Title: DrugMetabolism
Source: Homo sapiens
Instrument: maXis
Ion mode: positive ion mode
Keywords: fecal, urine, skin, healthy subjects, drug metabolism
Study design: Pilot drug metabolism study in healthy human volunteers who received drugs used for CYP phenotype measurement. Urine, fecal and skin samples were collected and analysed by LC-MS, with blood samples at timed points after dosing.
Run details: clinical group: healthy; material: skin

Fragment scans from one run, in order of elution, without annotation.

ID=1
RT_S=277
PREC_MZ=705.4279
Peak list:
87.040 ... 182
89.056 ... 321
133.083 ... 673
166.089 ... 197
177.110 ... 550
199.124 ... 192
221.136 ... 338
243.149 ... 223
247.205 ... 176
265.164 ... 168
291.232 ... 354
365.136 ... 7861
366.140 ... 1611
694.427 ... 214
702.419 ... 393
702.940 ... 1146
703.425 ... 5547
705.421 ... 10000

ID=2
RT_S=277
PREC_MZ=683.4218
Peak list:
89.055 ... 4990
121.062 ... 1530
131.067 ... 1620
133.084 ... 9410
155.097 ... 2917
165.090 ... 2902
177.111 ... 5628
199.124 ... 2785
221.139 ... 3919
227.199 ... 7927
228.203 ... 1546
243.152 ... 2601
247.206 ... 2986
265.162 ... 1846
291.232 ... 3953
292.241 ... 1451
335.259 ... 1536
365.135 ... 2009
672.415 ... 1472
680.397 ... 3202
680.928 ... 10000
681.430 ... 9849

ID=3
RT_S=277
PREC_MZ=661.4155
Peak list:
89.056 ... 1854
124.078 ... 514
127.144 ... 405
133.084 ... 3515
146.092 ... 458
155.097 ... 922
165.089 ... 642
177.111 ... 2000
188.102 ... 377
199.125 ... 762
209.119 ... 348
221.140 ... 1249
243.152 ... 1320
247.205 ... 1036
265.165 ... 697
291.232 ... 1064
292.236 ... 408
365.137 ... 1858
650.395 ... 391
658.383 ... 832
658.913 ... 2089
659.400 ... 10000

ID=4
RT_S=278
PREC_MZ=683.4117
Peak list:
87.038 ... 158
89.056 ... 492
133.083 ... 1143
155.096 ... 333
165.089 ... 215
166.088 ... 158
177.112 ... 725
199.120 ... 158
221.138 ... 550
227.199 ... 606
232.128 ... 154
243.148 ... 132
247.206 ... 206
291.231 ... 363
292.236 ... 198
407.202 ... 184
495.258 ... 178
650.413 ... 137
680.404 ... 277
680.928 ... 1217
681.431 ... 906
683.408 ... 10000

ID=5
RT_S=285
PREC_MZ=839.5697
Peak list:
835.614 ... 157
836.623 ... 120
837.567 ... 157
839.570 ... 10000

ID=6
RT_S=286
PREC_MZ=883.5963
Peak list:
879.649 ... 148
880.638 ... 51
881.569 ... 145
883.596 ... 10000

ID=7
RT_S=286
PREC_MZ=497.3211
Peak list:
80.050 ... 189
85.098 ... 199
89.055 ... 797
99.113 ... 268
113.130 ... 104
117.088 ... 109
124.075 ... 131
133.083 ... 1495
155.096 ... 386
166.087 ... 110
169.192 ... 138
177.112 ... 735
178.112 ... 183
199.126 ... 148
221.137 ... 202
239.147 ... 132
327.201 ... 334
494.310 ... 314
494.813 ... 291
495.316 ... 199
495.392 ... 386
497.319 ... 10000

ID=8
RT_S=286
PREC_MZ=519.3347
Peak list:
133.083 ... 235
517.372 ... 10000
519.333 ... 3052

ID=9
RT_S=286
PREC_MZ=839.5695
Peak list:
297.243 ... 53
835.615 ... 156
836.621 ... 109
837.555 ... 78
839.569 ... 10000

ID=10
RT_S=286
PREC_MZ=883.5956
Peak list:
283.263 ... 81
879.648 ... 162
880.652 ... 71
883.596 ... 10000

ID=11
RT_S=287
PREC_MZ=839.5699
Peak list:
835.618 ... 166
836.620 ... 65
839.570 ... 10000

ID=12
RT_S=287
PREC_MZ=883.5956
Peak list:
133.082 ... 52
879.646 ... 127
880.646 ... 88
883.595 ... 10000

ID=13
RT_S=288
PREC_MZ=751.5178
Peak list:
749.503 ... 59
751.517 ... 10000

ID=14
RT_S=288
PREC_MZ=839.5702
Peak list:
835.617 ... 95
836.623 ... 110
839.569 ... 10000

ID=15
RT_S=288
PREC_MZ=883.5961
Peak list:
879.645 ... 158
880.643 ... 106
883.596 ... 10000

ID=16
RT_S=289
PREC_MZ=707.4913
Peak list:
707.491 ... 10000

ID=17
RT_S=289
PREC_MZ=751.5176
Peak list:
748.571 ... 51
751.517 ... 10000

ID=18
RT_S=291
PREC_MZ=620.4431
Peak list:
540.008 ... 167
620.443 ... 10000

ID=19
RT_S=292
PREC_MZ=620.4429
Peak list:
619.439 ... 10000
620.443 ... 3384

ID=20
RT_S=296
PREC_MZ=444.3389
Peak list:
179.067 ... 204
315.097 ... 313
333.107 ... 168
389.171 ... 685
444.339 ... 10000

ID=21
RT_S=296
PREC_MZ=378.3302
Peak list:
85.097 ... 1676
89.056 ... 3896
99.113 ... 634
107.067 ... 620
113.129 ... 1102
127.146 ... 473
133.083 ... 4329
134.087 ... 341
151.095 ... 532
177.110 ... 1265
183.211 ... 298
195.122 ... 10000
196.126 ... 682
227.237 ... 213
271.262 ... 239
378.330 ... 2106

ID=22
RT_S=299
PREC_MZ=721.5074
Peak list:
133.084 ... 79
719.431 ... 69
719.483 ... 74
721.507 ... 10000

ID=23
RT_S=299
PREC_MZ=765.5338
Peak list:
255.234 ... 111
311.253 ... 52
765.533 ... 10000

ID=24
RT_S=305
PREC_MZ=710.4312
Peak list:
89.057 ... 284
133.085 ... 301
283.262 ... 616
311.295 ... 248
363.251 ... 267
365.135 ... 454
367.247 ... 10000
368.250 ... 1561
369.254 ... 201
707.486 ... 603
708.444 ... 450
708.773 ... 362
710.428 ... 2537

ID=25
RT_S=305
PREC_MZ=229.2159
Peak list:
81.065 ... 3230
83.078 ... 3844
85.056 ... 2461
85.098 ... 3537
87.041 ... 4154
103.071 ... 10000
107.065 ... 3077
110.099 ... 4154
111.113 ... 3691
125.108 ... 3077
135.099 ... 3844
136.119 ... 2614
139.099 ... 4154
145.124 ... 4614
146.132 ... 3844
149.129 ... 3230
153.126 ... 3844
157.073 ... 4000
177.148 ... 4461
191.179 ... 7075
213.163 ... 4307

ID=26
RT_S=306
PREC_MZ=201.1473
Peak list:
127.109 ... 1211
145.119 ... 1283
201.147 ... 10000

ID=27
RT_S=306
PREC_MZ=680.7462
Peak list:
89.058 ... 276
124.078 ... 377
133.085 ... 598
144.074 ... 380
166.088 ... 340
177.112 ... 797
188.102 ... 533
210.118 ... 374
221.135 ... 288
283.265 ... 1935
284.272 ... 313
311.297 ... 1465
312.295 ... 383
337.105 ... 1704
365.135 ... 1296
366.143 ... 377
377.216 ... 297
677.349 ... 595
677.480 ... 10000
678.483 ... 4905
679.091 ... 748
680.744 ... 6060

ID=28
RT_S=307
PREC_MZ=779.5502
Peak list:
89.055 ... 450
133.082 ... 869
146.095 ... 260
177.112 ... 310
188.103 ... 241
232.129 ... 270
265.144 ... 252
311.295 ... 2417
312.302 ... 368
343.252 ... 270
775.463 ... 1036
775.524 ... 475
775.659 ... 2200
775.860 ... 2542
776.063 ... 2166
776.258 ... 864
776.467 ... 429
776.520 ... 453
776.665 ... 233
777.489 ... 697
777.591 ... 281
779.549 ... 10000

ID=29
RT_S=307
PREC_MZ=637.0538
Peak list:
87.041 ... 447
89.056 ... 782
133.082 ... 1666
144.074 ... 900
146.091 ... 782
155.097 ... 689
168.107 ... 391
177.111 ... 1780
221.135 ... 545
254.145 ... 504
283.262 ... 2047
284.265 ... 612
311.294 ... 2207
323.850 ... 360
337.100 ... 509
617.394 ... 355
633.452 ... 10000
634.458 ... 5200
635.065 ... 659
635.418 ... 1163
635.454 ... 1573
637.053 ... 8472

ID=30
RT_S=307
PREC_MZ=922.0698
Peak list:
87.040 ... 301
89.057 ... 261
133.084 ... 947
155.097 ... 203
166.090 ... 221
171.138 ... 203
177.111 ... 415
221.138 ... 326
283.261 ... 1045
311.293 ... 1521
312.297 ... 212
495.324 ... 231
918.532 ... 206
918.587 ... 427
919.090 ... 1395
919.473 ... 231
919.561 ... 2655
919.803 ... 642
920.057 ... 1979
920.304 ... 1331
920.559 ... 1389
922.066 ... 10000

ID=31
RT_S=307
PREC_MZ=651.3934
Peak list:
81.065 ... 352
89.057 ... 906
133.085 ... 1115
171.138 ... 326
177.112 ... 508
188.102 ... 502
221.136 ... 352
254.140 ... 293
283.262 ... 802
284.277 ... 482
311.297 ... 613
337.104 ... 5752
338.106 ... 763
412.945 ... 326
627.396 ... 345
647.468 ... 5059
648.101 ... 398
648.473 ... 10000
648.890 ... 300
649.356 ... 502
649.466 ... 3037
651.396 ... 4277

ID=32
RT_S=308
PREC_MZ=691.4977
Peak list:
90.059 ... 70
133.085 ... 113
177.111 ... 101
221.787 ... 70
249.147 ... 78
261.139 ... 75
338.114 ... 80
365.131 ... 72
378.233 ... 83
415.239 ... 72
451.274 ... 95
483.365 ... 69
507.365 ... 131
552.332 ... 72
688.038 ... 69
688.374 ... 69
688.458 ... 183
688.476 ... 204
689.434 ... 397
689.584 ... 80
689.759 ... 69
691.496 ... 10000

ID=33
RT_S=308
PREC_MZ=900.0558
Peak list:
87.039 ... 290
89.058 ... 314
133.083 ... 1040
177.111 ... 371
188.110 ... 302
235.801 ... 294
265.163 ... 273
283.265 ... 1069
311.292 ... 2489
312.297 ... 518
329.220 ... 302
896.552 ... 522
896.790 ... 294
897.063 ... 1016
897.470 ... 277
897.534 ... 4769
897.784 ... 2179
898.038 ... 6565
898.192 ... 306
898.290 ... 1498
898.540 ... 3660
900.056 ... 10000

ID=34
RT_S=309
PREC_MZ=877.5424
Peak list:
89.056 ... 691
124.080 ... 372
133.082 ... 434
144.074 ... 337
157.085 ... 341
171.138 ... 762
177.111 ... 691
188.106 ... 288
227.201 ... 523
283.266 ... 714
311.296 ... 2477
312.293 ... 501
873.578 ... 629
874.273 ... 510
874.566 ... 288
874.781 ... 394
875.049 ... 1125
875.316 ... 279
875.528 ... 7729
875.773 ... 3784
876.026 ... 10000
877.539 ... 9146

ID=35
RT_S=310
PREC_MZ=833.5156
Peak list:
87.038 ... 213
89.057 ... 210
133.084 ... 647
155.096 ... 227
171.137 ... 525
184.070 ... 252
227.201 ... 1035
283.266 ... 958
284.264 ... 308
311.293 ... 958
312.300 ... 409
365.143 ... 528
366.140 ... 224
369.297 ... 238
493.327 ... 227
829.543 ... 339
830.512 ... 465
831.043 ... 983
831.500 ... 6821
831.750 ... 388
831.997 ... 4133
833.516 ... 10000

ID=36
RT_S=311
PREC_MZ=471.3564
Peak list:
123.114 ... 437
135.116 ... 447
143.066 ... 485
147.115 ... 456
166.093 ... 738
171.096 ... 427
207.140 ... 447
233.149 ... 485
263.240 ... 573
285.239 ... 485
383.327 ... 1223
384.334 ... 611
423.327 ... 553
425.342 ... 1844
433.365 ... 680
434.326 ... 495
434.367 ... 427
435.322 ... 514
453.337 ... 10000
454.341 ... 3000
455.345 ... 981
469.327 ... 2290

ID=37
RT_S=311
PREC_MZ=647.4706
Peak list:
89.056 ... 264
124.077 ... 88
133.090 ... 121
146.093 ... 90
155.098 ... 88
177.107 ... 99
179.129 ... 96
188.104 ... 127
199.124 ... 87
221.134 ... 82
265.167 ... 79
311.298 ... 342
337.104 ... 1009
338.109 ... 245
456.356 ... 70
503.319 ... 68
631.440 ... 70
644.440 ... 518
645.404 ... 690
645.736 ... 150
645.907 ... 67
647.470 ... 10000

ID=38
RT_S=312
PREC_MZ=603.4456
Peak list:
166.100 ... 53
219.217 ... 50
261.243 ... 55
291.164 ... 64
303.160 ... 65
307.186 ... 56
313.179 ... 1053
314.181 ... 312
331.151 ... 75
331.192 ... 166
341.124 ... 52
365.140 ... 71
393.318 ... 50
405.257 ... 63
473.327 ... 50
584.389 ... 56
600.385 ... 146
600.416 ... 159
600.938 ... 140
601.368 ... 298
601.426 ... 521
603.444 ... 10000

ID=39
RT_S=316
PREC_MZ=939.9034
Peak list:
166.122 ... 213
178.117 ... 229
210.108 ... 257
224.162 ... 197
291.222 ... 221
311.296 ... 1410
312.302 ... 225
411.362 ... 573
412.360 ... 257
471.239 ... 209
493.334 ... 209
591.423 ... 324
613.409 ... 635
614.414 ... 280
935.584 ... 624
936.603 ... 999
937.039 ... 257
937.577 ... 892
937.649 ... 576
937.921 ... 857
938.251 ... 1066
939.902 ... 10000

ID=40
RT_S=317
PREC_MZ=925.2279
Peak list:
133.083 ... 165
177.108 ... 239
188.101 ... 185
201.124 ... 199
210.117 ... 189
309.173 ... 219
311.297 ... 1216
312.293 ... 364
398.228 ... 192
477.332 ... 293
895.536 ... 182
903.892 ... 168
910.207 ... 175
921.566 ... 499
921.615 ... 519
922.008 ... 253
922.555 ... 323
922.621 ... 411
923.247 ... 627
923.576 ... 1587
923.634 ... 475
925.228 ... 10000

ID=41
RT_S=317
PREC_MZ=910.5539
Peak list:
89.055 ... 167
133.086 ... 172
166.084 ... 178
221.143 ... 247
223.122 ... 138
283.260 ... 162
311.296 ... 1249
312.296 ... 310
365.258 ... 223
411.357 ... 236
459.307 ... 159
601.316 ... 175
815.453 ... 135
906.565 ... 711
906.916 ... 151
907.058 ... 735
907.252 ... 302
907.568 ... 960
908.066 ... 316
908.567 ... 883
908.899 ... 1875
910.553 ... 10000

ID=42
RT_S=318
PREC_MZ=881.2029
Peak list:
89.055 ... 224
133.083 ... 222
144.076 ... 188
166.088 ... 120
177.110 ... 154
210.120 ... 175
265.166 ... 104
311.294 ... 1746
312.299 ... 394
312.334 ... 106
377.212 ... 147
425.289 ... 496
507.277 ... 106
877.541 ... 537
877.581 ... 362
878.255 ... 116
878.580 ... 161
879.009 ... 106
879.211 ... 869
879.548 ... 1071
881.202 ... 10000

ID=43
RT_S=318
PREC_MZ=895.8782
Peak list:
89.056 ... 195
133.083 ... 306
166.088 ... 294
177.110 ... 347
210.115 ... 285
311.294 ... 1641
312.299 ... 254
343.747 ... 176
443.304 ... 173
443.383 ... 214
495.327 ... 164
873.881 ... 179
891.565 ... 3452
892.040 ... 266
892.565 ... 3616
892.682 ... 235
893.038 ... 272
893.579 ... 1232
893.615 ... 1127
893.893 ... 1052
894.223 ... 780
895.876 ... 10000

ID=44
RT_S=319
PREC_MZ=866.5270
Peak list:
89.056 ... 164
133.082 ... 419
144.075 ... 143
166.089 ... 262
177.110 ... 217
188.099 ... 166
210.115 ... 374
283.265 ... 1108
284.264 ... 235
311.295 ... 2069
312.300 ... 426
313.301 ... 152
413.325 ... 166
844.528 ... 157
862.528 ... 509
863.039 ... 829
863.550 ... 444
864.044 ... 139
864.536 ... 1263
864.607 ... 170
864.872 ... 1899
866.527 ... 10000

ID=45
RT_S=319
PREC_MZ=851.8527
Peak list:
89.054 ... 154
133.083 ... 400
166.093 ... 211
177.111 ... 257
188.104 ... 150
210.122 ... 109
221.134 ... 150
232.131 ... 107
311.295 ... 1971
312.299 ... 480
313.305 ... 129
355.319 ... 108
601.301 ... 142
830.507 ... 113
847.452 ... 114
847.538 ... 1907
848.543 ... 2852
848.882 ... 130
849.544 ... 1224
849.867 ... 1012
850.202 ... 1365
851.851 ... 10000

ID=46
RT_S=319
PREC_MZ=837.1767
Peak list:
89.054 ... 247
133.082 ... 391
144.075 ... 118
166.088 ... 121
177.112 ... 185
188.104 ... 130
201.108 ... 156
210.119 ... 111
221.140 ... 143
232.128 ... 147
254.146 ... 116
261.126 ... 202
283.265 ... 87
311.295 ... 1737
312.299 ... 298
365.260 ... 120
833.524 ... 226
834.203 ... 90
834.510 ... 93
835.190 ... 1023
835.526 ... 1432
837.175 ... 10000

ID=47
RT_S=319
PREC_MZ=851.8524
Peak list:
133.083 ... 542
177.111 ... 329
311.296 ... 2130
312.300 ... 378
844.858 ... 227
847.538 ... 6567
848.015 ... 263
848.541 ... 10000
849.037 ... 637
849.543 ... 3201
849.865 ... 773
850.201 ... 1194
851.851 ... 8154

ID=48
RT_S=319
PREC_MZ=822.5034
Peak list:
89.054 ... 153
133.083 ... 294
144.076 ... 181
166.088 ... 215
177.114 ... 180
188.104 ... 253
210.117 ... 174
265.166 ... 93
283.264 ... 509
311.295 ... 1823
312.299 ... 535
313.300 ... 100
421.244 ... 120
814.842 ... 94
818.509 ... 159
818.850 ... 137
819.011 ... 189
819.206 ... 98
819.530 ... 164
820.514 ... 1257
820.849 ... 1669
822.500 ... 10000

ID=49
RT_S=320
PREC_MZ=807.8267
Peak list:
89.056 ... 203
133.083 ... 311
144.075 ... 96
166.087 ... 163
177.112 ... 115
188.103 ... 183
210.115 ... 76
221.136 ... 107
232.128 ... 92
276.158 ... 70
311.295 ... 1538
312.299 ... 315
421.247 ... 85
785.819 ... 116
800.851 ... 70
803.514 ... 1197
804.515 ... 2103
804.859 ... 79
805.525 ... 675
805.838 ... 1059
806.173 ... 1360
807.825 ... 10000

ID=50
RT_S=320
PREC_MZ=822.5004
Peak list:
89.056 ... 140
133.082 ... 256
144.077 ... 98
166.089 ... 267
177.110 ... 221
188.102 ... 138
210.110 ... 100
221.135 ... 106
232.128 ... 150
254.141 ... 145
283.260 ... 250
311.294 ... 1794
312.301 ... 428
365.257 ... 129
800.511 ... 109
818.554 ... 121
819.009 ... 229
819.508 ... 347
820.003 ... 101
820.514 ... 1129
820.847 ... 1265
822.500 ... 10000

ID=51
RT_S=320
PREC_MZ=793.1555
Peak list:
89.056 ... 205
133.083 ... 371
144.074 ... 123
166.089 ... 122
177.111 ... 377
188.100 ... 177
199.129 ... 104
210.118 ... 103
221.136 ... 130
232.129 ... 130
254.145 ... 141
311.295 ... 2283
312.297 ... 559
313.304 ... 84
343.252 ... 93
785.485 ... 121
785.826 ... 113
789.520 ... 149
790.527 ... 93
791.163 ... 916
791.497 ... 1353
793.150 ... 10000

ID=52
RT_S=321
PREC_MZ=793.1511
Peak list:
89.056 ... 209
133.084 ... 206
144.073 ... 87
166.088 ... 107
177.110 ... 238
188.102 ... 99
210.114 ... 123
221.136 ... 85
232.129 ... 122
254.144 ... 103
311.294 ... 1752
312.297 ... 403
313.298 ... 93
771.145 ... 146
771.474 ... 96
789.500 ... 129
789.841 ... 150
790.174 ... 142
790.498 ... 121
791.164 ... 1165
791.498 ... 1698
793.150 ... 10000

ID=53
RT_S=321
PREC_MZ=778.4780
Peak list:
89.055 ... 156
117.087 ... 81
133.084 ... 297
144.075 ... 135
166.088 ... 209
177.110 ... 285
188.102 ... 149
210.114 ... 94
221.135 ... 135
232.128 ... 83
267.267 ... 96
276.153 ... 87
283.263 ... 115
311.295 ... 1901
312.299 ... 435
365.265 ... 91
421.245 ... 95
770.810 ... 82
775.509 ... 150
776.486 ... 1180
776.821 ... 1364
778.475 ... 10000

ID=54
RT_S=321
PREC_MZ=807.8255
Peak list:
87.040 ... 151
89.056 ... 203
133.083 ... 458
144.076 ... 285
166.087 ... 152
177.110 ... 596
188.102 ... 288
221.139 ... 258
311.294 ... 2494
312.301 ... 556
427.276 ... 191
778.474 ... 204
786.161 ... 184
803.508 ... 968
804.192 ... 215
804.513 ... 3667
805.014 ... 1912
805.523 ... 1357
805.837 ... 1130
806.021 ... 436
806.175 ... 1429
807.824 ... 10000

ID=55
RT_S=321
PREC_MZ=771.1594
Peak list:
87.040 ... 378
89.056 ... 1213
124.077 ... 587
133.084 ... 1816
144.075 ... 373
166.089 ... 500
175.096 ... 438
177.111 ... 1489
188.101 ... 438
199.124 ... 500
210.116 ... 612
221.138 ... 659
243.150 ... 323
254.141 ... 388
265.164 ... 331
267.269 ... 328
311.295 ... 10000
312.298 ... 2156
511.399 ... 512
768.780 ... 572
769.125 ... 611
769.460 ... 517

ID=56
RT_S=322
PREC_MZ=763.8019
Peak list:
89.055 ... 177
133.083 ... 331
144.075 ... 166
166.089 ... 210
177.111 ... 357
188.102 ... 126
210.114 ... 74
221.138 ... 127
232.129 ... 115
254.143 ... 109
311.295 ... 1849
312.297 ... 391
313.302 ... 74
421.242 ... 82
742.134 ... 85
756.144 ... 89
756.474 ... 127
760.490 ... 374
761.514 ... 123
761.812 ... 1132
762.146 ... 1406
763.799 ... 10000

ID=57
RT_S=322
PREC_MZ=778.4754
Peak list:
89.056 ... 189
133.084 ... 500
144.076 ... 190
166.089 ... 220
177.111 ... 339
188.102 ... 177
192.101 ... 88
221.137 ... 157
232.129 ... 101
311.295 ... 1893
312.298 ... 482
313.301 ... 121
377.219 ... 108
421.243 ... 100
471.295 ... 102
745.413 ... 96
756.468 ... 85
775.171 ... 108
775.509 ... 167
776.487 ... 1088
776.820 ... 952
778.475 ... 10000

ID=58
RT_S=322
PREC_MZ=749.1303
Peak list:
89.055 ... 303
117.088 ... 84
133.082 ... 451
144.075 ... 125
166.089 ... 98
177.109 ... 249
188.102 ... 142
210.113 ... 104
221.137 ... 127
232.129 ... 156
254.142 ... 100
265.163 ... 80
276.161 ... 88
311.295 ... 2483
312.299 ... 626
313.300 ... 106
377.223 ... 77
421.238 ... 116
745.817 ... 80
747.136 ... 872
747.475 ... 1054
749.124 ... 10000

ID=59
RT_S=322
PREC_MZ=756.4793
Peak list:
89.056 ... 1171
133.083 ... 2147
144.074 ... 374
146.092 ... 347
166.089 ... 488
177.111 ... 1447
188.101 ... 782
210.115 ... 567
221.137 ... 912
232.132 ... 484
243.154 ... 371
265.143 ... 324
265.163 ... 292
311.295 ... 10000
312.298 ... 2211
321.233 ... 293
343.248 ... 363
753.113 ... 424
753.452 ... 756
754.112 ... 737
754.448 ... 1190
754.785 ... 855

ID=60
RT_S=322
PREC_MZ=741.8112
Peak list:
87.040 ... 303
89.056 ... 1320
117.088 ... 318
133.083 ... 1963
166.089 ... 515
177.112 ... 1412
188.103 ... 464
199.124 ... 482
210.117 ... 442
221.138 ... 960
232.130 ... 338
243.152 ... 282
254.142 ... 439
265.162 ... 313
283.266 ... 279
311.295 ... 10000
312.299 ... 1926
313.300 ... 295
343.249 ... 478
365.264 ... 306
739.437 ... 370
739.773 ... 502
